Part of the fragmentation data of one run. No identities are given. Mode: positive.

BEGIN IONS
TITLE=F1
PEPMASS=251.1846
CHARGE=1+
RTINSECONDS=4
59.050 387
81.070 47
88.076 25
90.025 23
95.086 28
98.984 48
101.060 28
120.057 150
149.023 999
150.026 42
161.996 26
177.055 37
185.155 25
194.940 169
233.190 25
END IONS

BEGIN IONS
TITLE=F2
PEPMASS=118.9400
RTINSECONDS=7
56.943 40
59.050 25
60.987 22
64.004 22
72.081 33
72.938 207
78.997 162
90.948 109
91.054 999
92.058 23
97.008 148
100.112 45
100.957 36
102.013 184
113.932 29
118.943 37
END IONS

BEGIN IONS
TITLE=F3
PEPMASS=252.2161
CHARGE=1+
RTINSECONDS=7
59.050 645
70.923 57
72.919 58
98.984 80
101.060 299
113.939 64
113.964 363
120.057 226
145.967 96
149.023 999
150.026 259
154.968 68
162.041 59
207.030 81
212.037 403
230.047 443
END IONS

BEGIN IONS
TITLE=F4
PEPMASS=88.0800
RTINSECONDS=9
56.965 83
61.029 94
70.066 130
72.045 264
88.076 999
END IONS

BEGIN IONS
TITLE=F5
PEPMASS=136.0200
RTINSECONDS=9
56.943 110
72.938 319
73.065 999
74.069 172
74.953 182
79.933 24
86.912 23
89.060 201
90.948 378
91.055 37
107.950 27
118.943 130
136.021 592
END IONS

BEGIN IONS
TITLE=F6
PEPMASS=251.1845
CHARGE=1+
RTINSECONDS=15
59.050 452
63.943 21
88.076 33
98.984 111
101.060 92
120.057 142
149.023 999
150.026 97
152.047 27
177.054 37
194.941 196
203.939 28
END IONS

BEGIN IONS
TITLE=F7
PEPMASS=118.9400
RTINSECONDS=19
56.943 159
60.987 33
72.938 302
73.065 39
78.998 220
83.109 31
90.948 264
91.055 999
97.008 156
102.013 250
113.937 29
118.943 71
END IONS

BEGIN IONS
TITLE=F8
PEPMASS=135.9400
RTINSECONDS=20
56.943 46
72.938 133
73.065 999
74.069 54
74.953 53
81.070 22
89.060 241
90.948 138
113.938 23
118.942 80
END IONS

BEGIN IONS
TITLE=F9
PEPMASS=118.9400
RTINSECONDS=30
56.943 32
58.066 28
72.938 187
78.998 118
90.948 97
91.055 999
92.058 28
97.008 46
102.013 111
118.943 51
END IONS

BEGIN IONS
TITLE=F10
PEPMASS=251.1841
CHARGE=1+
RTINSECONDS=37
58.018 20
59.050 394
81.070 31
95.086 26
98.984 106
101.060 48
120.057 56
149.023 999
177.055 42
194.941 135
233.189 39
END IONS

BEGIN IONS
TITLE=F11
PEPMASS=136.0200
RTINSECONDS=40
56.943 213
59.050 32
72.938 592
73.065 999
74.069 148
74.953 193
81.070 33
89.060 184
90.948 595
91.055 29
118.943 248
136.021 694
END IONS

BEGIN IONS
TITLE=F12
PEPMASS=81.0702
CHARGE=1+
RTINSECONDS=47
79.055 622
81.070 999
END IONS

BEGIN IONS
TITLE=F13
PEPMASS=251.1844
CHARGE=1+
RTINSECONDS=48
59.050 372
72.918 31
81.070 32
88.075 28
90.022 25
98.984 56
101.060 57
120.057 132
149.023 999
150.027 30
152.047 39
177.055 57
194.941 107
233.188 31
END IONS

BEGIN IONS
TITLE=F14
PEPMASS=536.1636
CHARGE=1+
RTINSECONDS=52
63.993 36
72.919 66
73.047 114
90.022 50
90.077 45
91.058 58
113.933 52
149.044 375
167.055 248
193.014 56
223.063 72
227.146 60
281.051 258
299.060 999
300.064 71
344.975 69
357.314 65
359.026 92
400.953 57
416.868 54
END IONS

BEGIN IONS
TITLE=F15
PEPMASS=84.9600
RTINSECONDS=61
56.965 999
84.960 351
END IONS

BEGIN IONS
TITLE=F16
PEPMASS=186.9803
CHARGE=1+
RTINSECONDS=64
56.965 62
84.960 999
85.963 90
86.956 87
86.964 53
100.957 106
100.991 69
101.965 310
102.971 57
112.967 52
113.964 137
116.952 132
117.959 115
118.967 102
119.001 69
119.975 431
125.986 58
145.018 54
145.034 112
145.954 98
146.996 249
163.965 67
END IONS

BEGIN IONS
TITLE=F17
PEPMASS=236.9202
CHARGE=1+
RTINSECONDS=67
56.965 30
84.960 292
102.971 25
103.007 29
129.022 24
133.017 29
147.032 194
165.043 59
173.048 259
190.953 39
191.023 42
191.059 999
192.062 33
197.012 33
199.941 60
200.937 106
209.069 135
217.952 187
218.033 32
218.948 362
219.053 559
219.089 39
END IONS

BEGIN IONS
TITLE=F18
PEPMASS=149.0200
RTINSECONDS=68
56.966 38
59.050 42
71.952 65
73.065 113
84.960 999
88.953 20
102.971 43
103.024 45
105.039 36
112.967 28
112.991 29
113.964 25
121.028 111
130.017 32
130.966 49
131.019 106
149.023 714
END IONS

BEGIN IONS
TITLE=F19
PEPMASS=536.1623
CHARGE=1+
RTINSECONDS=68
73.047 46
149.044 219
167.055 154
214.917 999
216.950 41
218.911 59
223.063 40
230.891 47
232.928 674
239.096 42
240.797 40
242.244 41
250.938 216
281.051 187
291.684 49
299.060 459
300.062 59
344.875 178
344.976 75
362.885 274
415.040 42
463.506 44
END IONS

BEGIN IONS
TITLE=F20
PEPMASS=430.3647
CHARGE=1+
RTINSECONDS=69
84.960 68
135.102 27
135.156 30
149.023 31
158.928 49
165.020 28
186.923 157
204.934 42
214.917 999
216.951 98
218.909 60
230.890 31
232.927 936
250.939 166
265.040 28
274.975 65
288.884 116
344.872 50
362.885 114
END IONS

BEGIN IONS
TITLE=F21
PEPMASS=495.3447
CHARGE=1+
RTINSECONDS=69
84.960 32
186.923 37
214.896 47
214.917 999
215.920 41
216.951 76
218.910 72
232.928 677
234.925 23
234.960 24
236.922 30
250.938 165
305.894 23
331.133 22
344.871 148
362.884 120
380.892 27
471.878 23
489.978 24
END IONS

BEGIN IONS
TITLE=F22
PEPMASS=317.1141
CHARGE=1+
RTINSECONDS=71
84.960 289
111.117 40
113.939 43
158.928 74
176.939 62
186.922 462
204.934 240
208.907 61
214.917 999
216.950 148
224.900 40
230.890 183
230.948 55
232.927 675
234.885 43
247.122 58
248.901 228
248.958 74
250.938 193
258.944 158
276.956 77
300.050 43
END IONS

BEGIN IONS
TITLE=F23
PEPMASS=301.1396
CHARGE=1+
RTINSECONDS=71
84.960 702
188.955 106
190.915 222
198.891 117
208.926 97
214.917 999
215.095 109
216.901 267
216.951 255
218.910 560
219.898 245
232.928 914
232.962 108
232.983 135
233.106 305
234.961 128
236.920 738
237.909 232
250.938 254
254.932 98
260.891 95
301.138 613
END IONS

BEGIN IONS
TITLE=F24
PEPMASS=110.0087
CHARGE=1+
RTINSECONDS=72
56.966 999
69.070 31
70.013 185
72.938 21
79.018 598
80.063 22
87.004 116
88.024 331
97.029 22
END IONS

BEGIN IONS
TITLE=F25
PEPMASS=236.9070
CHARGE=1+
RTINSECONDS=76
56.966 34
84.960 320
133.017 24
147.033 183
148.816 25
159.065 81
165.043 22
173.048 237
179.001 26
189.044 23
191.022 56
191.058 999
197.013 26
199.941 32
200.938 66
209.070 178
217.951 173
218.033 24
218.947 275
219.053 469
219.090 64
END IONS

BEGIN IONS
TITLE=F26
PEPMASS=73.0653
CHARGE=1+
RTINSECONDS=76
53.416 40
55.055 72
56.965 999
57.034 40
64.668 45
73.065 336
END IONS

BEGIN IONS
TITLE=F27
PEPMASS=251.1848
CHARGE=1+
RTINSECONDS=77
59.049 33
84.960 200
120.056 25
149.023 117
158.927 219
176.938 86
186.922 499
194.943 22
204.933 263
205.074 40
214.917 999
215.921 35
222.942 59
232.927 900
233.929 30
END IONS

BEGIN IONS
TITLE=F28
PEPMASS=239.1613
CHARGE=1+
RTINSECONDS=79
59.050 403
79.872 36
79.934 43
84.960 103
90.022 46
101.060 47
103.076 168
105.034 999
106.037 44
131.002 54
131.118 187
149.011 45
163.075 668
198.043 66
216.054 68
220.907 63
239.161 231
END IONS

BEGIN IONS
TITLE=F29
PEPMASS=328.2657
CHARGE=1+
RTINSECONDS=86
75.027 497
93.037 163
98.984 999
117.073 112
196.083 110
207.119 26
221.128 21
225.041 25
264.871 31
286.217 34
304.227 41
308.771 21
END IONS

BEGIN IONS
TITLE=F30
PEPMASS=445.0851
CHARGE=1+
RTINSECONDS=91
73.047 80
98.976 107
144.981 144
149.045 23
158.996 999
162.990 26
167.055 31
170.996 279
174.991 25
177.006 222
186.969 26
189.006 140
205.002 104
219.017 415
231.017 24
249.028 42
265.021 134
278.002 23
279.002 87
279.040 139
307.128 25
359.026 47
END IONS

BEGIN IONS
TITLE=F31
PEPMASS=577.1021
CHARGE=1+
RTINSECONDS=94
174.968 167
175.975 25
185.961 36
186.968 260
197.960 45
198.968 428
203.970 36
204.978 42
215.972 62
216.979 284
233.982 125
234.989 65
275.992 256
277.000 999
278.003 55
289.000 111
291.693 29
294.000 91
295.010 51
337.021 283
347.280 33
391.824 33
END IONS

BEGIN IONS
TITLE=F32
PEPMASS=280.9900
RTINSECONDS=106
57.071 100
58.074 38
85.029 46
132.958 102
149.023 861
150.026 865
151.028 125
158.974 46
160.952 84
170.974 47
172.954 26
174.968 999
186.968 451
198.969 254
202.963 115
204.979 42
216.979 127
220.974 95
234.989 390
253.000 150
258.079 68
262.985 51
END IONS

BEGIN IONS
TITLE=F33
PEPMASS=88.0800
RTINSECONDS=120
61.029 802
64.947 324
65.096 293
70.066 999
72.045 747
72.920 321
END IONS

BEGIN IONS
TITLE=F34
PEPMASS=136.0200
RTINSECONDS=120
56.943 74
59.050 42
72.938 359
73.065 999
74.069 135
74.953 156
79.967 29
81.070 33
89.060 213
90.948 326
118.943 84
124.932 37
136.021 407
END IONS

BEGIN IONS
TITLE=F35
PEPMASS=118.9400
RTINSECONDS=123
56.943 59
57.070 38
58.066 26
72.081 48
72.938 360
78.997 26
88.075 28
90.948 174
91.054 999
93.096 22
100.112 43
102.014 31
104.025 23
118.943 65
END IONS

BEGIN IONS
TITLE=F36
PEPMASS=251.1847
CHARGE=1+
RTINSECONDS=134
59.050 403
72.938 26
76.945 27
96.922 25
98.984 76
101.060 52
113.936 37
120.057 170
132.933 28
149.023 999
150.027 44
177.055 59
194.941 126
END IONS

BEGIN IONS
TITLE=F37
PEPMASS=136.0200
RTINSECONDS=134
55.935 45
56.943 301
72.938 784
73.065 999
74.069 113
74.953 315
81.071 46
89.060 194
90.948 824
108.959 46
118.942 325
136.021 642
END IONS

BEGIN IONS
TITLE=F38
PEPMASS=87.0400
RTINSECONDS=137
59.050 659
70.066 999
71.013 197
83.972 107
END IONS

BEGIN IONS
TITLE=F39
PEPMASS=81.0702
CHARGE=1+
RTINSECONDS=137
79.055 712
81.070 999
END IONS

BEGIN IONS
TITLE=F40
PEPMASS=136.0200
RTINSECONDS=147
54.078 43
55.935 56
56.943 147
59.022 47
72.938 546
73.065 999
74.069 89
74.953 134
76.092 59
89.060 125
90.948 506
107.974 56
117.891 54
118.943 292
136.021 614
END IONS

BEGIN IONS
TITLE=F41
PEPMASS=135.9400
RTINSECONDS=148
56.943 47
59.050 46
72.938 245
73.065 999
74.069 65
74.953 41
81.070 26
89.060 206
90.948 326
91.054 30
107.049 30
117.091 26
118.943 117
END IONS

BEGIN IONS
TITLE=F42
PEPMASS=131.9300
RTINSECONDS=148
60.045 59
71.050 22
72.938 999
73.065 162
85.065 23
88.005 51
90.948 225
105.070 46
113.964 746
115.964 43
END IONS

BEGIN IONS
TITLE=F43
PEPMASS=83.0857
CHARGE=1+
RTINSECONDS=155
55.055 999
END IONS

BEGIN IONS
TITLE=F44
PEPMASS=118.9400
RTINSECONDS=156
56.943 50
57.071 26
59.050 20
72.938 232
77.024 25
78.998 60
90.948 186
91.055 999
97.008 40
100.112 43
102.013 56
118.943 117
END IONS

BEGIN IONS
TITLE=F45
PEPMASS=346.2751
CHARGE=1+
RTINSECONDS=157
75.027 999
76.026 37
93.037 330
98.985 35
117.073 190
230.212 66
242.230 31
260.240 21
286.219 406
287.222 73
304.229 717
305.233 109
END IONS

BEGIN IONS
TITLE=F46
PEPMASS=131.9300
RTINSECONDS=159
60.045 55
72.938 999
73.065 125
90.948 255
91.055 33
105.070 43
113.964 664
114.092 30
END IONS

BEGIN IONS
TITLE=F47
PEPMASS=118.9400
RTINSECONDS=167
55.055 20
56.943 52
57.034 22
57.071 22
58.066 20
72.081 21
72.938 273
73.065 23
75.027 24
76.026 27
78.997 46
79.910 25
84.950 24
90.948 173
91.054 999
92.058 29
96.100 23
97.008 33
102.013 37
118.943 105
END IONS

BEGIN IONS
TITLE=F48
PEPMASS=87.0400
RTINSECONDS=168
56.965 214
59.050 723
70.066 999
72.938 242
END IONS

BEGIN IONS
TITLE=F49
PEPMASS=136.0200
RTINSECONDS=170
56.943 178
59.050 30
72.938 526
73.065 999
74.069 154
74.953 181
81.070 30
89.060 205
90.063 29
90.948 600
91.055 27
113.938 23
118.942 243
136.021 825
END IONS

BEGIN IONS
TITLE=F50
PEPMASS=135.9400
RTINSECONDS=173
56.943 94
59.050 41
72.938 229
73.065 999
74.069 68
74.953 79
81.070 43
89.060 188
90.948 257
91.055 36
107.049 31
118.943 126
END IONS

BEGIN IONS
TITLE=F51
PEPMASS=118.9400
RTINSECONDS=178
56.943 109
58.066 26
59.050 24
59.931 25
72.938 240
76.026 24
77.023 44
78.998 138
90.948 224
91.055 999
92.058 31
97.008 36
100.112 39
102.014 50
114.943 21
118.943 124
END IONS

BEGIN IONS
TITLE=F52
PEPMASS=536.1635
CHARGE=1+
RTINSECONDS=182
73.047 214
90.961 44
106.953 44
145.156 51
149.045 380
167.055 107
174.847 57
226.855 60
251.993 69
275.904 65
281.051 487
282.059 62
299.061 999
326.966 77
344.974 280
518.076 65
END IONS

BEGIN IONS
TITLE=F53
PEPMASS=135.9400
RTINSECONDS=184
56.943 83
72.938 225
73.065 999
74.069 72
74.953 101
89.060 185
90.948 275
118.943 110
END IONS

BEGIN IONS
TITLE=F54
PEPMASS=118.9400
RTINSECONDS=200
56.943 92
57.071 25
59.050 22
72.081 29
72.938 280
73.065 26
74.953 28
77.023 48
78.998 49
90.948 213
91.055 999
92.058 25
95.034 26
97.008 51
100.112 28
102.013 116
118.943 107
END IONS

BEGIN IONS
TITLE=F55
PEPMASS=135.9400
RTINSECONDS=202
56.943 64
65.040 49
72.938 300
73.065 999
89.060 120
90.948 316
110.936 56
END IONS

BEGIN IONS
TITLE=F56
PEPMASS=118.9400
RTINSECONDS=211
56.943 55
57.070 31
72.938 239
73.065 29
77.006 27
77.023 29
78.998 55
79.055 29
90.948 210
91.054 999
100.112 28
102.013 27
END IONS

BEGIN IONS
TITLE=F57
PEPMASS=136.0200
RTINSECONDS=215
56.943 180
59.050 26
72.938 361
73.065 999
74.069 140
74.953 148
89.060 170
90.948 469
118.942 268
136.021 583
END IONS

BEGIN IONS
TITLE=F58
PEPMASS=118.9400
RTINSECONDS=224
56.943 56
72.938 328
90.022 37
90.948 200
91.055 999
97.009 37
118.943 64
END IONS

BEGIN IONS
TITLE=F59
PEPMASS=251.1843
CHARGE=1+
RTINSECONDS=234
59.050 359
59.944 27
60.909 25
64.031 27
81.070 37
90.024 37
98.984 142
101.060 51
120.057 67
149.023 999
150.028 38
185.842 49
191.004 33
194.941 56
233.189 43
END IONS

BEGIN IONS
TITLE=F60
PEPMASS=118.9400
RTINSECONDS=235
56.943 46
58.066 27
59.050 24
72.081 28
72.937 257
77.023 47
78.997 54
83.039 27
90.948 182
91.055 999
92.058 26
97.008 50
100.112 45
102.013 56
118.943 52
END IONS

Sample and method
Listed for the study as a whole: Bacteria, Fungi
Instrument: Q Exactive Plus
Material: building material coupon swab
Setting: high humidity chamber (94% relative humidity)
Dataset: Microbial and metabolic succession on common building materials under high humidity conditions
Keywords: metabolomics, built environment
Accession: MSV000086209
